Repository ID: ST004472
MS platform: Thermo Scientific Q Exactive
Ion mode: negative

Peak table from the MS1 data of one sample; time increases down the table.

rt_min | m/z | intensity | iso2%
12.24 | 73.020 | 4.7e5 | -
12.24 | 117.019 | 2.1e5 | -
12.25 | 143.107 | 3.7e5 | -
12.25 | 165.040 | 2.6e5 | -
12.25 | 184.999 | 1.9e5 | -
12.25 | 94.039 | 1.8e5 | -
12.25 | 148.051 | 5.6e5 | -
12.25 | 115.040 | 4.7e5 | -
12.25 | 191.019 | 1.8e5 | -
12.25 | 169.070 | 1.3e5 | -
12.26 | 183.069 | 7.3e5 | -
12.26 | 120.045 | 1.1e5 | -
12.26 | 185.159 | 6.3e5 | -
12.26 | 104.034 | 5.1e5 | -
12.26 | 87.027 | 3.9e5 | -
12.27 | 89.024 | 7.9e5 | -
12.27 | 135.048 | 2.3e5 | -
12.27 | 119.035 | 2.0e5 | -
12.27 | 104.062 | 1.5e5 | -
12.27 | 83.025 | 3.9e5 | -
12.27 | 183.060 | 2.2e5 | -
12.27 | 113.024 | 1.7e5 | -
12.27 | 89.015 | 1.1e5 | -
12.28 | 159.030 | 4.9e5 | -
12.28 | 102.046 | 1.9e5 | -
12.28 | 156.027 | 1.5e5 | -
12.29 | 131.044 | 6.4e5 | -
12.29 | 105.989 | 6.0e5 | -
12.29 | 389.291 | 1.6e5 | -
12.29 | 114.936 | 1.1e5 | -
12.29 | 122.045 | 5.6e5 | -
12.29 | 223.056 | 5.5e5 | -
12.29 | 92.063 | 3.6e5 | -
12.29 | 220.951 | 3.1e5 | -
12.29 | 74.044 | 2.2e5 | -
12.29 | 123.092 | 1.5e5 | -
12.29 | 118.083 | 1.4e5 | -
12.29 | 167.135 | 1.2e5 | -
12.30 | 393.141 | 1.2e5 | -
12.30 | 89.024 | 7.2e5 | -
12.30 | 73.020 | 4.4e5 | -
12.30 | 248.194 | 1.8e5 | -
12.31 | 76.039 | 2.7e5 | -
12.31 | 125.052 | 1.2e5 | -
12.31 | 184.999 | 1.9e5 | -
12.31 | 105.071 | 1.2e5 | -
12.32 | 123.093 | 1.1e5 | -
12.32 | 223.020 | 1.1e5 | -
12.32 | 148.051 | 5.0e5 | -
12.33 | 89.024 | 7.7e5 | -
12.33 | 219.037 | 1.2e5 | -
12.33 | 152.046 | 1.2e5 | -
12.34 | 92.062 | 3.1e5 | -
12.34 | 220.947 | 4.4e5 | -
12.34 | 212.068 | 1.9e5 | -
12.35 | 131.044 | 4.8e5 | -
12.35 | 83.025 | 4.1e5 | -
12.35 | 290.088 | 1.4e5 | -
12.35 | 166.996 | 1.3e5 | -
12.35 | 77.015 | 1.4e5 | -
12.35 | 105.003 | 1.3e5 | -
12.36 | 89.024 | 7.5e5 | -
12.36 | 87.045 | 3.0e5 | -
12.37 | 185.159 | 5.7e5 | -
12.37 | 221.161 | 2.9e5 | -
12.38 | 118.000 | 1.2e5 | -
12.39 | 89.024 | 7.5e5 | -
12.39 | 83.025 | 4.8e5 | -
12.39 | 76.039 | 2.1e5 | -
12.40 | 102.056 | 3.4e5 | -
12.40 | 92.062 | 2.4e5 | -
12.40 | 245.218 | 2.1e5 | -
12.40 | 248.196 | 1.4e5 | -
12.40 | 74.044 | 1.4e5 | -
12.40 | 223.156 | 1.1e5 | -
12.40 | 92.007 | 1.5e5 | -
12.40 | 414.164 | 1.3e5 | -
12.41 | 135.030 | 2.4e5 | -
12.41 | 89.024 | 7.3e5 | -
12.41 | 228.081 | 4.0e5 | -
12.41 | 114.056 | 3.4e5 | -
12.41 | 114.936 | 1.0e5 | -
12.42 | 77.015 | 1.4e5 | -
12.43 | 87.045 | 3.0e5 | -
12.44 | 131.044 | 3.3e5 | -
12.45 | 265.083 | 3.6e5 | -
12.46 | 200.020 | 4.1e5 | -
12.46 | 227.086 | 2.4e5 | -
12.46 | 125.018 | 5.7e5 | -
12.46 | 116.972 | 2.5e5 | -
12.47 | 156.030 | 1.0e5 | -
12.47 | 184.997 | 4.2e5 | -
12.47 | 220.950 | 2.4e5 | -
12.47 | 92.007 | 1.4e5 | -
12.47 | 112.040 | 1.1e5 | -
12.50 | 101.061 | 3.9e5 | -
12.50 | 221.155 | 1.6e5 | -
12.50 | 115.076 | 3.6e5 | -
12.50 | 184.994 | 3.1e5 | -
12.50 | 185.155 | 3.0e5 | -
12.50 | 98.007 | 2.7e5 | -
12.50 | 220.945 | 1.8e5 | -
12.52 | 184.997 | 2.1e5 | -
12.52 | 221.160 | 1.4e5 | -
12.55 | 209.949 | 1.3e5 | -
12.55 | 92.928 | 1.1e5 | -
12.56 | 143.991 | 1.0e5 | -
12.56 | 253.086 | 1.8e5 | -
12.58 | 184.997 | 1.3e5 | -
12.63 | 362.103 | 1.6e5 | -
12.65 | 102.056 | 5.6e5 | -
12.66 | 246.056 | 1.1e5 | -
12.66 | 261.067 | 1.6e5 | -
12.69 | 254.015 | 1.2e5 | -
12.70 | 224.023 | 4.4e5 | -
12.70 | 95.033 | 1.7e5 | -
12.70 | 241.012 | 1.4e5 | -
12.72 | 127.076 | 4.6e5 | -
12.72 | 259.130 | 3.7e5 | -
12.74 | 152.986 | 1.6e5 | -
12.74 | 303.002 | 1.5e5 | -
12.76 | 330.021 | 3.4e5 | -
12.76 | 304.061 | 2.5e5 | -
12.76 | 491.093 | 1.4e5 | -
12.77 | 327.046 | 1.9e5 | -
12.77 | 356.171 | 1.3e5 | -
12.78 | 513.075 | 1.3e5 | -
12.85 | 265.083 | 4.5e5 | -
12.85 | 229.991 | 4.1e5 | -
12.85 | 320.073 | 1.3e5 | -
12.86 | 253.086 | 2.6e5 | -
12.86 | 159.030 | 5.9e5 | -
12.86 | 166.996 | 2.1e5 | -
12.86 | 102.028 | 1.7e5 | -
12.86 | 251.973 | 1.3e5 | -
12.87 | 290.088 | 1.7e5 | -
12.90 | 269.002 | 5.1e5 | -
12.91 | 225.013 | 1.0e5 | -
12.96 | 223.050 | 6.3e5 | -
12.96 | 362.103 | 6.2e5 | -
12.96 | 208.934 | 5.5e5 | -
12.96 | 92.928 | 5.4e5 | -
12.96 | 309.040 | 5.1e5 | 5
12.96 | 119.947 | 4.4e5 | -
12.96 | 94.925 | 3.8e5 | -
12.96 | 173.004 | 3.5e5 | -
12.96 | 250.981 | 3.4e5 | -
12.96 | 136.891 | 3.2e5 | -
12.96 | 187.861 | 3.1e5 | -
12.96 | 96.970 | 2.9e5 | -
12.96 | 209.949 | 2.9e5 | -
12.96 | 212.067 | 2.7e5 | -
12.96 | 210.931 | 2.1e5 | -
12.96 | 189.858 | 2.0e5 | -
12.96 | 257.819 | 1.8e5 | -
12.96 | 226.996 | 1.8e5 | -
12.96 | 255.822 | 1.7e5 | -
12.96 | 329.152 | 1.6e5 | -
12.96 | 175.001 | 1.6e5 | -
12.96 | 220.049 | 1.5e5 | -
12.96 | 218.103 | 1.5e5 | -
12.96 | 121.944 | 1.5e5 | -
12.96 | 141.868 | 1.5e5 | -
12.96 | 376.066 | 1.5e5 | -
12.96 | 252.978 | 1.3e5 | -
12.96 | 293.028 | 1.0e5 | -
12.98 | 124.010 | 1.3e5 | -
12.98 | 243.092 | 1.2e5 | -
12.98 | 235.953 | 5.4e5 | -
12.99 | 156.023 | 1.1e5 | -
13.01 | 99.006 | 2.4e5 | -
13.01 | 141.071 | 1.0e5 | -
13.01 | 196.994 | 1.0e5 | -
13.04 | 131.046 | 2.2e5 | -
13.07 | 278.000 | 5.8e5 | -
13.07 | 224.023 | 4.9e5 | -
13.07 | 114.965 | 1.7e5 | -
13.07 | 192.990 | 1.4e5 | -
13.07 | 172.958 | 1.4e5 | -
13.10 | 253.086 | 4.1e5 | -
13.10 | 152.986 | 1.5e5 | -
13.10 | 190.015 | 1.5e5 | -
13.16 | 144.957 | 3.6e5 | -
13.16 | 145.069 | 3.3e5 | -
13.16 | 166.996 | 2.5e5 | -
13.16 | 368.077 | 1.2e5 | -
13.16 | 313.018 | 1.1e5 | -
13.19 | 83.025 | 7.5e5 | -
13.19 | 229.992 | 4.6e5 | -
13.19 | 269.003 | 3.3e5 | -
13.19 | 227.937 | 2.0e5 | -
13.19 | 78.035 | 1.3e5 | -
13.23 | 144.960 | 2.4e5 | -
13.23 | 277.050 | 1.9e5 | -
13.23 | 151.018 | 1.1e5 | -
13.23 | 159.066 | 1.1e5 | -
13.25 | 153.981 | 1.7e5 | -
13.25 | 141.070 | 1.2e5 | -
13.28 | 249.052 | 1.8e5 | -
13.28 | 245.114 | 1.4e5 | -
13.28 | 99.045 | 1.1e5 | -
13.31 | 118.009 | 5.8e5 | -
13.31 | 114.964 | 1.6e5 | -
13.31 | 280.028 | 1.2e5 | -
13.33 | 259.091 | 8.2e5 | -
13.33 | 200.054 | 7.6e5 | -
13.33 | 119.976 | 4.6e5 | -
13.33 | 196.054 | 3.3e5 | -
13.33 | 320.047 | 2.9e5 | -
13.33 | 292.016 | 2.6e5 | -
13.33 | 304.134 | 2.6e5 | -
13.33 | 100.040 | 2.2e5 | -
13.33 | 398.123 | 2.1e5 | -
13.33 | 334.063 | 2.0e5 | -
13.33 | 176.009 | 1.9e5 | -
13.33 | 374.094 | 1.9e5 | -
13.33 | 236.953 | 1.2e5 | -
13.33 | 140.963 | 1.2e5 | -
13.33 | 425.123 | 1.1e5 | -
13.33 | 237.109 | 1.1e5 | -
13.35 | 302.045 | 3.2e5 | 14
13.35 | 202.026 | 2.3e5 | -
13.35 | 86.025 | 1.8e5 | -
13.35 | 119.048 | 1.5e5 | -
13.35 | 79.957 | 1.5e5 | -
13.35 | 194.906 | 1.4e5 | -
13.38 | 118.092 | 5.7e5 | -
13.38 | 123.902 | 5.0e5 | -
13.38 | 118.011 | 4.1e5 | -
13.38 | 136.863 | 1.5e5 | -
13.40 | 115.040 | 7.3e5 | -
13.40 | 132.868 | 4.9e5 | -
13.40 | 273.052 | 3.6e5 | -
13.40 | 145.050 | 3.3e5 | -
13.40 | 134.865 | 2.8e5 | -
13.40 | 114.936 | 2.7e5 | -
13.40 | 231.098 | 2.3e5 | -
13.40 | 224.803 | 1.8e5 | -
13.40 | 308.099 | 1.6e5 | -
13.40 | 148.991 | 1.6e5 | -
13.40 | 207.081 | 1.3e5 | -
13.40 | 116.934 | 1.3e5 | -
13.40 | 100.004 | 1.3e5 | -
13.40 | 260.062 | 1.2e5 | -
13.40 | 226.801 | 1.1e5 | -
13.42 | 202.072 | 3.1e5 | -
13.42 | 116.928 | 2.6e5 | -
13.45 | 118.010 | 4.8e5 | -
13.45 | 118.093 | 3.0e5 | -
13.45 | 125.900 | 1.7e5 | -
13.45 | 207.073 | 1.4e5 | -
13.45 | 225.017 | 1.2e5 | -
13.45 | 331.072 | 1.1e5 | -
13.46 | 244.113 | 6.7e5 | -
13.46 | 203.023 | 2.8e5 | -
13.46 | 171.066 | 1.6e5 | -
13.46 | 94.972 | 1.4e5 | -
13.46 | 273.034 | 1.1e5 | -
13.46 | 100.077 | 1.0e5 | -
13.48 | 170.046 | 3.4e5 | -
13.50 | 316.140 | 1.5e5 | -
13.50 | 286.102 | 1.4e5 | -
13.50 | 275.113 | 1.3e5 | -
13.50 | 138.970 | 1.0e5 | -
13.52 | 256.082 | 5.9e5 | -
13.52 | 92.975 | 3.8e5 | -
13.52 | 99.009 | 3.3e5 | -
13.52 | 74.004 | 2.5e5 | -
13.52 | 302.124 | 2.1e5 | -
13.52 | 230.039 | 1.8e5 | -
13.52 | 189.088 | 1.4e5 | -
13.52 | 122.976 | 1.2e5 | -
13.52 | 156.027 | 1.0e5 | -
13.54 | 784.149 | 5.3e5 | -
13.54 | 250.992 | 4.6e5 | -
13.54 | 231.062 | 4.3e5 | -
13.54 | 174.040 | 4.1e5 | -
13.54 | 74.044 | 2.6e5 | -
13.54 | 103.040 | 2.5e5 | -
13.54 | 336.050 | 2.3e5 | -
13.54 | 208.057 | 2.0e5 | -
13.54 | 135.030 | 1.9e5 | -
13.54 | 259.057 | 1.8e5 | -
13.54 | 85.029 | 1.6e5 | -
13.54 | 251.003 | 1.3e5 | -
13.54 | 193.065 | 1.3e5 | -
13.56 | 367.056 | 6.8e5 | -
13.56 | 313.113 | 5.9e5 | -
13.56 | 227.065 | 5.8e5 | -
13.56 | 347.103 | 4.3e5 | -
13.56 | 177.040 | 3.0e5 | -
13.56 | 291.131 | 3.0e5 | -
13.56 | 130.998 | 2.8e5 | -
13.56 | 290.124 | 2.6e5 | -
13.56 | 324.050 | 1.6e5 | -
13.56 | 167.043 | 1.4e5 | -
13.56 | 261.073 | 1.4e5 | -
13.56 | 156.030 | 1.4e5 | -
13.56 | 457.070 | 1.3e5 | -
13.56 | 332.135 | 1.2e5 | -
13.56 | 285.084 | 1.1e5 | -
13.56 | 376.136 | 1.0e5 | -
13.59 | 145.118 | 6.2e5 | -
13.59 | 471.082 | 2.8e5 | -
13.59 | 555.977 | 2.7e5 | -
13.59 | 101.072 | 2.6e5 | -
13.59 | 258.073 | 2.2e5 | -
13.59 | 191.019 | 2.1e5 | -
13.59 | 165.947 | 2.0e5 | -
13.59 | 165.040 | 1.7e5 | -
13.59 | 260.071 | 1.4e5 | -
13.59 | 160.025 | 1.3e5 | -
13.59 | 270.073 | 1.2e5 | -
13.59 | 159.030 | 1.1e5 | -
13.59 | 167.011 | 1.0e5 | -
13.62 | 249.055 | 4.8e5 | -
13.62 | 262.093 | 3.8e5 | -
13.62 | 808.117 | 3.6e5 | -
13.62 | 125.035 | 2.2e5 | -
13.62 | 229.012 | 1.8e5 | -
13.62 | 286.050 | 1.7e5 | -
13.62 | 314.097 | 1.5e5 | -
13.62 | 205.071 | 1.3e5 | -
13.62 | 260.057 | 1.2e5 | -
13.64 | 236.988 | 8.3e5 | -
13.64 | 145.990 | 7.5e5 | -
13.64 | 145.007 | 5.7e5 | -
13.64 | 394.135 | 4.7e5 | -
13.64 | 635.143 | 3.7e5 | -
13.64 | 279.034 | 3.0e5 | -
13.64 | 74.045 | 2.7e5 | -
13.64 | 382.099 | 2.4e5 | -
13.64 | 235.991 | 2.3e5 | -
13.64 | 74.004 | 2.2e5 | -
13.64 | 611.144 | 2.1e5 | -
13.64 | 438.082 | 2.1e5 | -
13.64 | 595.203 | 1.8e5 | -
13.64 | 131.046 | 1.5e5 | -
13.64 | 383.114 | 1.4e5 | -
13.64 | 107.025 | 1.3e5 | -
13.64 | 109.041 | 1.2e5 | -
13.67 | 386.033 | 6.2e5 | -
13.67 | 267.072 | 1.9e5 | -
13.67 | 920.242 | 1.4e5 | -
13.67 | 280.013 | 1.3e5 | -
13.67 | 160.007 | 1.3e5 | -
13.67 | 228.099 | 1.1e5 | -
13.67 | 346.055 | 1.0e5 | -
13.69 | 246.042 | 8.3e5 | -
13.69 | 308.992 | 6.7e5 | -
13.69 | 288.066 | 6.3e5 | -
13.69 | 147.043 | 5.4e5 | -
13.69 | 168.027 | 4.8e5 | -
13.69 | 154.062 | 3.7e5 | -
13.69 | 254.078 | 2.9e5 | -
13.69 | 228.049 | 2.5e5 | -
13.69 | 293.099 | 2.5e5 | -
13.69 | 315.081 | 2.5e5 | -
13.69 | 245.046 | 2.1e5 | -
13.69 | 475.112 | 2.0e5 | -
13.69 | 228.036 | 1.6e5 | -
13.69 | 254.991 | 1.4e5 | -
13.69 | 210.088 | 1.3e5 | -
13.69 | 289.177 | 1.2e5 | -
13.72 | 563.178 | 6.1e5 | -
13.72 | 275.022 | 5.5e5 | -
13.72 | 521.131 | 4.6e5 | -
13.72 | 104.001 | 2.7e5 | -
13.72 | 766.107 | 2.0e5 | -
13.72 | 129.067 | 1.9e5 | -
13.72 | 128.081 | 1.7e5 | -
13.72 | 337.057 | 1.6e5 | -
13.72 | 245.114 | 1.3e5 | -
13.72 | 114.964 | 1.2e5 | -
13.72 | 157.087 | 1.2e5 | -
13.72 | 246.098 | 1.1e5 | -
13.75 | 72.993 | 6.5e5 | -
13.75 | 361.138 | 3.6e5 | -
13.75 | 276.108 | 3.3e5 | -
13.75 | 100.040 | 2.2e5 | -
13.75 | 563.123 | 2.2e5 | -
13.75 | 491.085 | 1.6e5 | -
13.75 | 402.164 | 1.5e5 | -
13.75 | 318.096 | 1.2e5 | -
13.75 | 399.045 | 1.1e5 | -
13.75 | 186.038 | 1.1e5 | -
13.75 | 218.103 | 1.0e5 | -
13.78 | 292.072 | 2.6e5 | -
13.78 | 289.044 | 1.7e5 | -
13.78 | 294.069 | 1.1e5 | -
13.78 | 241.011 | 1.0e5 | -
13.80 | 184.001 | 7.8e5 | -
13.80 | 440.132 | 6.7e5 | -
13.80 | 414.093 | 6.3e5 | -
13.80 | 88.040 | 5.9e5 | -
13.80 | 244.023 | 4.7e5 | -
13.80 | 115.041 | 3.8e5 | -
13.80 | 142.051 | 3.3e5 | -
13.80 | 145.050 | 2.3e5 | -
13.80 | 104.070 | 2.0e5 | -
